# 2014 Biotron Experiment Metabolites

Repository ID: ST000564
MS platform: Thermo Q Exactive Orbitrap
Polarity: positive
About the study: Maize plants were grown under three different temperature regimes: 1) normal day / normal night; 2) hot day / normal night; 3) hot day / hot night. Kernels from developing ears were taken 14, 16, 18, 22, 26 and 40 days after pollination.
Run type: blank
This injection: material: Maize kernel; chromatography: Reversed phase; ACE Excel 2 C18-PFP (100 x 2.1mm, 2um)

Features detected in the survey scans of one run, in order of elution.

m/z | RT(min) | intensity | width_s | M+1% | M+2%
91.030 | 7.10 | 1.5e5 | 2 | 4 | -
92.038 | 7.10 | 1.2e5 | 2 | - | -
132.056 | 7.10 | 1.0e5 | 3 | - | -
107.061 | 7.10 | 9.2e4 | 2 | - | -
133.064 | 7.10 | 7.2e4 | 3 | - | -
134.071 | 7.22 | 1.4e6 | 1 | - | -
149.082 | 7.23 | 1.5e6 | 2 | 7 | -
120.056 | 7.23 | 1.1e6 | 2 | 5 | 3
161.082 | 7.23 | 1.1e6 | 2 | 9 | -
81.046 | 7.23 | 8.7e5 | 2 | - | -
85.040 | 7.23 | 7.8e5 | 2 | 3 | 1
93.045 | 7.23 | 4.1e5 | 2 | - | -
79.030 | 7.23 | 3.3e5 | 2 | 5 | -
80.038 | 7.23 | 3.0e5 | 2 | - | -
91.030 | 7.23 | 1.9e5 | 2 | 3 | -
92.038 | 7.23 | 1.6e5 | 1 | - | -
132.056 | 7.23 | 1.6e5 | 2 | - | -
107.061 | 7.23 | 1.3e5 | 2 | - | -
133.064 | 7.23 | 1.1e5 | 2 | - | -
176.105 | 7.23 | 8.5e4 | 2 | 10 | -
140.059 | 7.23 | 7.7e4 | 2 | 6 | -
134.072 | 7.29 | 2.6e5 | 1 | - | -
149.082 | 7.33 | 1.9e6 | 2 | 7 | -
120.056 | 7.33 | 1.4e6 | 2 | 6 | 4
161.082 | 7.33 | 1.3e6 | 2 | 9 | -
132.056 | 7.33 | 2.1e5 | 2 | - | -
133.064 | 7.33 | 1.5e5 | 2 | - | -
176.105 | 7.33 | 1.0e5 | 2 | 9 | -
140.059 | 7.33 | 9.8e4 | 2 | 9 | -
147.079 | 7.33 | 6.2e4 | 2 | 9 | -
112.064 | 7.33 | 6.1e4 | 2 | - | -
85.040 | 7.34 | 1.1e6 | 2 | 4 | 1
81.046 | 7.34 | 1.1e6 | 2 | - | -
93.045 | 7.34 | 6.6e5 | 2 | - | -
79.030 | 7.34 | 4.3e5 | 2 | 5 | -
80.038 | 7.34 | 4.0e5 | 2 | - | -
91.029 | 7.34 | 3.0e5 | 2 | 3 | -
92.038 | 7.34 | 2.7e5 | 2 | - | -
107.061 | 7.34 | 1.8e5 | 2 | - | -
95.061 | 7.34 | 8.5e4 | 2 | 3 | 8
86.025 | 7.34 | 8.1e4 | 2 | - | -
110.048 | 7.34 | 7.3e4 | 2 | - | -
108.069 | 7.34 | 6.8e4 | 2 | - | -
149.082 | 7.41 | 1.8e6 | 3 | 7 | -
134.071 | 7.41 | 1.5e6 | 1 | - | -
161.082 | 7.41 | 1.3e6 | 3 | 8 | -
120.056 | 7.41 | 1.2e6 | 3 | 5 | 4
85.040 | 7.41 | 8.2e5 | 3 | 4 | 1
93.045 | 7.41 | 4.7e5 | 2 | - | -
79.030 | 7.41 | 3.5e5 | 2 | - | -
91.030 | 7.41 | 2.1e5 | 2 | - | -
132.056 | 7.41 | 1.8e5 | 3 | - | -
92.038 | 7.41 | 1.7e5 | 1 | - | -
107.061 | 7.41 | 1.6e5 | 1 | - | -
133.064 | 7.41 | 1.2e5 | 3 | - | -
176.105 | 7.41 | 1.1e5 | 1 | 8 | -
95.061 | 7.41 | 6.4e4 | 3 | - | -
108.070 | 7.41 | 6.1e4 | 1 | - | -
147.079 | 7.41 | 6.1e4 | 3 | - | -
86.025 | 7.41 | 5.7e4 | 3 | - | -
81.046 | 7.44 | 9.2e5 | 1 | - | -
80.038 | 7.44 | 3.3e5 | 1 | - | -
140.059 | 7.44 | 7.4e4 | 3 | 6 | -
134.071 | 7.47 | 1.9e5 | 2 | - | -
94.053 | 7.51 | 1.6e6 | 3 | 6 | -
149.082 | 7.51 | 1.1e6 | 3 | 7 | -
161.082 | 7.51 | 7.3e5 | 3 | 8 | -
120.056 | 7.51 | 6.8e5 | 3 | 6 | 4
81.046 | 7.51 | 6.1e5 | 3 | - | -
85.040 | 7.51 | 5.6e5 | 3 | 3 | 1
93.045 | 7.51 | 2.9e5 | 3 | - | -
79.030 | 7.51 | 2.3e5 | 3 | - | -
80.038 | 7.51 | 2.2e5 | 3 | - | -
91.030 | 7.51 | 1.3e5 | 3 | - | -
92.038 | 7.51 | 1.1e5 | 2 | - | -
132.056 | 7.51 | 1.1e5 | 3 | - | -
107.061 | 7.51 | 1.0e5 | 3 | - | -
133.064 | 7.51 | 7.1e4 | 2 | - | -
176.105 | 7.51 | 5.9e4 | 3 | 10 | -
134.071 | 7.53 | 8.0e5 | 2 | - | -
94.053 | 7.62 | 1.9e6 | 2 | 5 | -
149.082 | 7.62 | 1.2e6 | 2 | 7 | -
134.071 | 7.62 | 1.1e6 | 1 | - | -
120.056 | 7.62 | 8.9e5 | 2 | 6 | 4
161.082 | 7.62 | 8.2e5 | 2 | 9 | -
81.046 | 7.62 | 7.4e5 | 2 | - | -
85.040 | 7.62 | 6.3e5 | 2 | 3 | 1
93.045 | 7.62 | 3.5e5 | 2 | - | -
79.030 | 7.62 | 2.8e5 | 2 | 5 | -
80.038 | 7.62 | 2.6e5 | 2 | - | -
91.030 | 7.62 | 1.7e5 | 2 | 3 | -
132.056 | 7.62 | 1.4e5 | 2 | - | -
92.038 | 7.62 | 1.3e5 | 2 | - | -
107.061 | 7.62 | 1.0e5 | 2 | - | -
133.064 | 7.62 | 8.8e4 | 2 | - | -
140.059 | 7.62 | 7.3e4 | 2 | 5 | -
176.105 | 7.62 | 6.9e4 | 2 | 10 | -
149.082 | 7.72 | 1.6e6 | 2 | 6 | -
134.072 | 7.72 | 1.4e6 | 1 | - | -
120.056 | 7.72 | 1.1e6 | 2 | 5 | 4
161.083 | 7.72 | 1.1e6 | 2 | 8 | -
132.057 | 7.72 | 1.7e5 | 2 | - | -
107.061 | 7.72 | 1.5e5 | 2 | - | -
133.064 | 7.72 | 1.2e5 | 2 | - | -
140.059 | 7.72 | 8.4e4 | 2 | 9 | -
176.105 | 7.72 | 8.1e4 | 2 | 10 | -
108.070 | 7.72 | 5.4e4 | 2 | - | -
81.046 | 7.72 | 8.5e5 | 2 | - | -
85.040 | 7.72 | 8.1e5 | 1 | 4 | 1
93.045 | 7.72 | 4.5e5 | 1 | - | -
79.030 | 7.72 | 3.3e5 | 1 | 4 | -
80.038 | 7.72 | 3.2e5 | 1 | - | -
91.030 | 7.72 | 2.1e5 | 1 | 4 | -
92.038 | 7.72 | 1.6e5 | 1 | - | -
95.061 | 7.72 | 5.8e4 | 2 | - | -
86.025 | 7.72 | 5.6e4 | 2 | - | -
134.071 | 7.81 | 7.1e5 | 2 | - | -
132.057 | 7.81 | 9.9e4 | 3 | - | -
133.064 | 7.81 | 6.4e4 | 3 | - | -
94.053 | 7.83 | 1.6e6 | 2 | 5 | -
81.046 | 7.83 | 6.7e5 | 2 | - | -
120.056 | 7.83 | 6.4e5 | 3 | 5 | 4
85.040 | 7.83 | 6.2e5 | 3 | 3 | 1
93.045 | 7.83 | 3.0e5 | 3 | - | -
79.030 | 7.83 | 2.5e5 | 3 | 5 | -
80.038 | 7.83 | 2.4e5 | 2 | - | -
91.030 | 7.83 | 1.4e5 | 3 | 4 | -
92.038 | 7.83 | 1.1e5 | 2 | - | -
107.061 | 7.83 | 8.4e4 | 3 | - | -
82.053 | 7.90 | 1.8e6 | 4 | 5 | -
94.053 | 7.90 | 1.4e6 | 4 | 5 | -
149.082 | 7.90 | 1.1e6 | 3 | 7 | -
134.071 | 7.90 | 1.1e6 | 1 | - | -
120.056 | 7.90 | 7.6e5 | 3 | 6 | 3
81.046 | 7.90 | 5.8e5 | 3 | - | -
85.040 | 7.90 | 5.3e5 | 4 | 4 | 1
93.045 | 7.90 | 2.7e5 | 2 | - | -
79.030 | 7.90 | 2.2e5 | 4 | 5 | -
80.038 | 7.90 | 2.0e5 | 2 | - | -
91.030 | 7.90 | 1.2e5 | 3 | - | -
132.056 | 7.90 | 1.1e5 | 3 | - | -
107.061 | 7.90 | 9.4e4 | 4 | - | -
92.038 | 7.90 | 9.4e4 | 2 | - | -
133.064 | 7.90 | 8.3e4 | 2 | - | -
140.059 | 7.90 | 5.8e4 | 3 | 7 | -
161.082 | 7.91 | 8.0e5 | 3 | 8 | -
176.105 | 7.91 | 6.2e4 | 3 | 10 | -
134.071 | 7.99 | 1.9e6 | 2 | - | -
161.082 | 7.99 | 1.5e6 | 2 | 8 | -
120.056 | 7.99 | 1.4e6 | 2 | 5 | 4
81.046 | 7.99 | 9.9e5 | 3 | - | -
85.040 | 7.99 | 9.4e5 | 2 | 3 | 1
93.045 | 7.99 | 5.4e5 | 2 | - | -
79.030 | 7.99 | 3.9e5 | 3 | 5 | -
80.038 | 7.99 | 3.6e5 | 3 | - | -
91.030 | 7.99 | 2.5e5 | 2 | - | -
92.038 | 7.99 | 2.2e5 | 2 | - | -
132.056 | 7.99 | 2.2e5 | 2 | - | -
107.061 | 7.99 | 1.9e5 | 2 | - | -
133.064 | 7.99 | 1.7e5 | 2 | - | -
176.105 | 7.99 | 1.2e5 | 2 | 9 | -
140.059 | 7.99 | 8.4e4 | 3 | 8 | -
95.061 | 7.99 | 7.4e4 | 2 | - | -
147.079 | 7.99 | 7.4e4 | 2 | 8 | -
108.070 | 7.99 | 7.3e4 | 2 | - | -
110.048 | 7.99 | 6.3e4 | 2 | - | -
86.025 | 7.99 | 6.3e4 | 2 | - | -
149.082 | 8.08 | 1.6e6 | 3 | 7 | -
134.071 | 8.08 | 1.5e6 | 3 | - | -
120.056 | 8.08 | 1.1e6 | 3 | 5 | 4
161.082 | 8.08 | 1.1e6 | 3 | 8 | -
132.056 | 8.08 | 1.7e5 | 3 | - | -
133.064 | 8.08 | 1.2e5 | 3 | - | -
147.079 | 8.08 | 5.5e4 | 3 | 10 | -
176.105 | 8.08 | 8.2e4 | 3 | 12 | -
81.046 | 8.09 | 1.0e6 | 3 | - | -
93.045 | 8.09 | 4.8e5 | 3 | - | -
79.030 | 8.09 | 3.9e5 | 3 | 5 | -
80.038 | 8.09 | 3.7e5 | 3 | - | -
91.030 | 8.09 | 2.3e5 | 3 | 5 | -
95.061 | 8.09 | 6.3e4 | 3 | - | -
86.025 | 8.09 | 6.2e4 | 3 | - | -
85.040 | 8.10 | 9.7e5 | 3 | 3 | 1
92.038 | 8.10 | 2.1e5 | 3 | - | -
107.061 | 8.10 | 1.4e5 | 3 | - | -
140.059 | 8.10 | 9.9e4 | 3 | 7 | -
108.070 | 8.10 | 5.4e4 | 3 | - | -
134.072 | 8.13 | 7.7e5 | 1 | - | -
81.046 | 8.19 | 1.8e6 | 2 | - | -
85.040 | 8.19 | 1.6e6 | 1 | 3 | 1
93.045 | 8.19 | 9.1e5 | 1 | - | -
79.030 | 8.19 | 6.8e5 | 2 | 5 | -
80.038 | 8.19 | 6.0e5 | 1 | - | -
92.038 | 8.19 | 4.4e5 | 1 | - | -
91.030 | 8.19 | 4.2e5 | 1 | - | -
132.056 | 8.19 | 3.9e5 | 2 | - | -
107.061 | 8.19 | 3.5e5 | 1 | - | -
133.064 | 8.19 | 2.6e5 | 2 | - | -
176.105 | 8.19 | 2.3e5 | 1 | 10 | -
140.059 | 8.19 | 1.5e5 | 1 | 6 | -
95.061 | 8.19 | 1.4e5 | 1 | - | -
108.070 | 8.19 | 1.3e5 | 1 | - | -
147.079 | 8.19 | 1.2e5 | 2 | 8 | -
112.064 | 8.19 | 9.9e4 | 1 | - | -
110.048 | 8.19 | 9.8e4 | 1 | - | -
86.025 | 8.19 | 9.6e4 | 1 | - | -
100.040 | 8.19 | 5.7e4 | 1 | - | -
83.061 | 8.20 | 6.7e4 | 2 | - | -
81.046 | 8.28 | 1.9e6 | 3 | - | -
85.040 | 8.28 | 1.8e6 | 1 | 3 | 1
93.045 | 8.28 | 1.1e6 | 1 | - | -
79.030 | 8.28 | 7.7e5 | 1 | 5 | -
80.038 | 8.28 | 7.6e5 | 1 | - | -
91.030 | 8.28 | 5.3e5 | 1 | - | -
92.038 | 8.28 | 5.3e5 | 1 | - | -
132.057 | 8.28 | 3.5e5 | 2 | - | -
107.061 | 8.28 | 3.0e5 | 3 | - | -
133.064 | 8.28 | 2.5e5 | 1 | - | -
140.059 | 8.28 | 1.8e5 | 1 | 7 | -
95.061 | 8.28 | 1.4e5 | 1 | - | -
86.025 | 8.28 | 1.2e5 | 1 | - | -
110.048 | 8.28 | 1.1e5 | 1 | - | -
108.070 | 8.28 | 1.1e5 | 1 | - | -
112.064 | 8.28 | 9.5e4 | 1 | - | -
100.040 | 8.28 | 6.4e4 | 2 | - | -
93.045 | 8.38 | 1.3e6 | 2 | - | -
79.030 | 8.38 | 9.8e5 | 2 | 4 | -
80.038 | 8.38 | 8.8e5 | 2 | - | -
92.038 | 8.38 | 6.6e5 | 1 | - | -
91.029 | 8.38 | 5.8e5 | 2 | - | -
132.056 | 8.38 | 5.3e5 | 2 | - | -
107.061 | 8.38 | 4.3e5 | 2 | - | -
133.064 | 8.38 | 3.7e5 | 2 | - | -
140.059 | 8.38 | 2.6e5 | 2 | 7 | -
176.105 | 8.38 | 2.3e5 | 2 | 8 | -
95.061 | 8.38 | 1.8e5 | 2 | 4 | 8
108.069 | 8.38 | 1.6e5 | 2 | 4 | 15
112.064 | 8.38 | 1.4e5 | 2 | - | -
110.048 | 8.38 | 1.4e5 | 2 | - | -
147.079 | 8.38 | 1.4e5 | 2 | 11 | -
86.025 | 8.38 | 1.1e5 | 2 | - | -
100.040 | 8.38 | 8.5e4 | 2 | - | -
99.080 | 8.38 | 6.7e4 | 2 | - | -
83.050 | 8.38 | 5.8e4 | 2 | - | -
106.053 | 8.38 | 5.5e4 | 2 | - | -
83.061 | 8.38 | 9.9e4 | 1 | - | -
108.057 | 8.38 | 5.9e4 | 1 | - | -
176.105 | 8.48 | 2.0e5 | 3 | 10 | -
108.069 | 8.48 | 1.1e5 | 3 | 4 | -
132.056 | 8.50 | 3.6e5 | 3 | - | -
107.061 | 8.50 | 3.1e5 | 3 | - | -
133.064 | 8.50 | 2.4e5 | 3 | - | -
95.061 | 8.50 | 1.3e5 | 3 | - | -
147.079 | 8.50 | 9.7e4 | 3 | 11 | -
86.025 | 8.50 | 9.3e4 | 4 | - | -
81.046 | 8.50 | 1.6e6 | 4 | - | -
85.040 | 8.50 | 1.5e6 | 4 | 4 | 1
93.045 | 8.50 | 9.2e5 | 3 | - | -
79.030 | 8.50 | 6.1e5 | 4 | 6 | -
80.038 | 8.50 | 5.5e5 | 4 | - | -
91.030 | 8.50 | 4.6e5 | 3 | - | -
92.038 | 8.50 | 4.5e5 | 3 | - | -
140.059 | 8.50 | 2.0e5 | 3 | 7 | -
112.064 | 8.50 | 1.1e5 | 3 | - | -
110.048 | 8.50 | 1.0e5 | 3 | - | -
100.040 | 8.50 | 5.6e4 | 4 | - | -
99.080 | 8.50 | 5.4e4 | 3 | - | -
93.045 | 8.59 | 9.3e5 | 3 | - | -
92.038 | 8.59 | 4.6e5 | 2 | - | -
91.030 | 8.59 | 4.2e5 | 2 | - | -
132.056 | 8.59 | 3.9e5 | 3 | - | -
107.061 | 8.59 | 3.5e5 | 3 | - | -
133.064 | 8.59 | 2.7e5 | 4 | - | -
95.061 | 8.59 | 1.4e5 | 2 | - | -
108.070 | 8.59 | 1.2e5 | 3 | 6 | 17
147.079 | 8.59 | 1.2e5 | 3 | 10 | -
112.064 | 8.59 | 1.2e5 | 2 | - | -
110.048 | 8.59 | 1.1e5 | 3 | - | -
86.025 | 8.59 | 8.8e4 | 4 | - | -
100.040 | 8.59 | 6.2e4 | 2 | - | -
99.080 | 8.59 | 5.9e4 | 2 | - | -
85.040 | 8.59 | 1.9e6 | 3 | 3 | 1
79.030 | 8.59 | 8.9e5 | 2 | 5 | -
80.038 | 8.59 | 7.5e5 | 3 | - | -
176.105 | 8.59 | 2.2e5 | 3 | 11 | -
140.059 | 8.59 | 1.9e5 | 3 | 12 | -
83.061 | 8.59 | 1.2e5 | 1 | - | -
108.057 | 8.59 | 7.2e4 | 1 | - | -
83.050 | 8.59 | 5.3e4 | 3 | - | -
134.071 | 8.65 | 4.8e5 | 1 | - | -
83.061 | 8.68 | 6.4e4 | 1 | - | -
161.082 | 8.69 | 1.8e6 | 3 | 8 | -
120.056 | 8.69 | 1.8e6 | 3 | 5 | -
81.046 | 8.69 | 1.2e6 | 4 | - | -
85.040 | 8.69 | 1.1e6 | 4 | 4 | 2
79.030 | 8.69 | 4.5e5 | 4 | 5 | -
80.038 | 8.69 | 4.0e5 | 4 | - | -
132.056 | 8.69 | 2.8e5 | 3 | - | -
91.030 | 8.69 | 2.7e5 | 4 | - | -
92.038 | 8.69 | 2.6e5 | 3 | - | -
107.061 | 8.69 | 2.2e5 | 3 | - | -
133.064 | 8.69 | 2.2e5 | 3 | - | -
176.105 | 8.69 | 1.6e5 | 3 | 9 | -
140.059 | 8.69 | 1.3e5 | 3 | 7 | -
147.079 | 8.69 | 8.6e4 | 3 | 8 | -
108.070 | 8.69 | 8.3e4 | 3 | - | -
95.061 | 8.69 | 7.8e4 | 4 | - | -
110.048 | 8.69 | 7.2e4 | 3 | - | -
112.064 | 8.69 | 6.6e4 | 3 | - | -
93.045 | 8.69 | 5.9e5 | 4 | - | -
95.057 | 8.72 | 1.8e5 | 4 | - | -
122.060 | 8.72 | 7.2e4 | 3 | - | -
86.025 | 8.72 | 6.4e4 | 4 | - | -
93.045 | 8.78 | 1.3e6 | 1 | - | -
79.030 | 8.78 | 1.0e6 | 1 | 5 | -
80.038 | 8.78 | 9.2e5 | 1 | - | -
92.038 | 8.78 | 6.9e5 | 1 | - | -
91.030 | 8.78 | 6.3e5 | 1 | - | -
132.057 | 8.78 | 5.2e5 | 1 | - | -
107.061 | 8.78 | 4.4e5 | 1 | - | -
133.064 | 8.78 | 3.8e5 | 1 | - | -
140.059 | 8.78 | 2.5e5 | 1 | 7 | -
176.105 | 8.78 | 2.2e5 | 1 | 8 | -
95.061 | 8.78 | 1.8e5 | 1 | - | -
108.070 | 8.78 | 1.6e5 | 1 | - | -
147.079 | 8.78 | 1.5e5 | 1 | 5 | -
112.064 | 8.78 | 1.4e5 | 1 | - | -
110.048 | 8.78 | 1.4e5 | 2 | - | -
86.025 | 8.78 | 1.1e5 | 2 | - | -
100.040 | 8.78 | 7.0e4 | 2 | - | -
83.050 | 8.78 | 6.7e4 | 1 | - | -
126.067 | 8.78 | 6.6e4 | 1 | - | -
99.080 | 8.78 | 6.6e4 | 1 | - | -
106.053 | 8.78 | 6.3e4 | 1 | - | -
83.061 | 8.79 | 9.3e4 | 1 | - | -
108.057 | 8.79 | 5.5e4 | 1 | - | -
123.065 | 8.87 | 5.8e4 | 1 | - | -
95.061 | 8.90 | 1.8e5 | 2 | - | -
108.070 | 8.90 | 1.7e5 | 2 | 2 | 14
86.025 | 8.90 | 1.1e5 | 4 | - | -
100.040 | 8.90 | 7.2e4 | 2 | - | -
163.099 | 8.90 | 5.6e4 | 2 | - | -
95.050 | 8.90 | 5.3e4 | 2 | - | -
92.038 | 8.90 | 6.5e5 | 2 | - | -
132.056 | 8.90 | 4.9e5 | 2 | - | -
107.061 | 8.90 | 4.2e5 | 2 | - | -
176.105 | 8.90 | 2.8e5 | 2 | 9 | -
147.079 | 8.90 | 1.5e5 | 2 | 11 | -
112.064 | 8.90 | 1.2e5 | 2 | - | -
99.080 | 8.90 | 6.3e4 | 2 | - | -
106.053 | 8.90 | 5.6e4 | 2 | - | -
93.045 | 8.90 | 1.2e6 | 2 | - | -
79.030 | 8.90 | 1.0e6 | 2 | 5 | -
80.038 | 8.90 | 9.5e5 | 2 | - | -
91.030 | 8.90 | 5.8e5 | 2 | - | -
133.064 | 8.90 | 3.5e5 | 2 | - | -
140.059 | 8.90 | 2.1e5 | 2 | 7 | -
110.048 | 8.90 | 1.5e5 | 2 | - | -
83.061 | 8.90 | 1.2e5 | 1 | - | -
108.057 | 8.90 | 8.6e4 | 1 | - | -
83.050 | 8.90 | 7.7e4 | 1 | - | -
86.025 | 9.01 | 8.1e4 | 3 | - | -
93.045 | 9.01 | 1.2e6 | 2 | - | -
79.030 | 9.01 | 9.8e5 | 2 | 4 | -
80.038 | 9.01 | 7.7e5 | 2 | - | -
92.038 | 9.01 | 6.1e5 | 1 | - | -
91.030 | 9.01 | 5.0e5 | 2 | - | -
132.056 | 9.01 | 4.2e5 | 3 | - | -
107.061 | 9.01 | 4.0e5 | 3 | - | -
133.064 | 9.01 | 2.8e5 | 2 | - | -
176.105 | 9.01 | 2.4e5 | 2 | - | -
140.059 | 9.01 | 1.7e5 | 1 | 5 | -
95.061 | 9.01 | 1.6e5 | 2 | 4 | -
147.079 | 9.01 | 1.4e5 | 2 | - | -
108.070 | 9.01 | 1.3e5 | 3 | - | -
110.048 | 9.01 | 1.3e5 | 2 | - | -
112.064 | 9.01 | 1.0e5 | 1 | - | -
83.050 | 9.01 | 7.0e4 | 1 | - | -
100.040 | 9.01 | 5.7e4 | 3 | - | -
108.057 | 9.01 | 5.6e4 | 1 | - | -
99.080 | 9.01 | 5.5e4 | 2 | - | -
83.061 | 9.01 | 8.0e4 | 1 | - | -
161.082 | 9.08 | 1.6e6 | 2 | 9 | -
120.056 | 9.08 | 1.4e6 | 2 | 5 | 4
132.056 | 9.08 | 2.3e5 | 2 | - | -
133.064 | 9.08 | 1.7e5 | 2 | - | -
147.079 | 9.08 | 7.7e4 | 2 | 10 | -
92.038 | 9.08 | 2.8e5 | 2 | - | -
107.061 | 9.08 | 2.2e5 | 2 | - | -
176.105 | 9.08 | 1.3e5 | 2 | - | -
108.070 | 9.08 | 8.5e4 | 2 | - | -
81.046 | 9.11 | 1.6e6 | 1 | - | -
85.040 | 9.11 | 1.6e6 | 1 | 3 | 1
93.045 | 9.11 | 8.7e5 | 1 | - | -
79.030 | 9.11 | 6.7e5 | 1 | 5 | -
80.038 | 9.11 | 6.0e5 | 1 | - | -
91.030 | 9.11 | 4.4e5 | 1 | - | -
92.038 | 9.11 | 4.1e5 | 1 | - | -
140.059 | 9.11 | 1.3e5 | 1 | - | -
95.061 | 9.11 | 1.2e5 | 1 | - | -
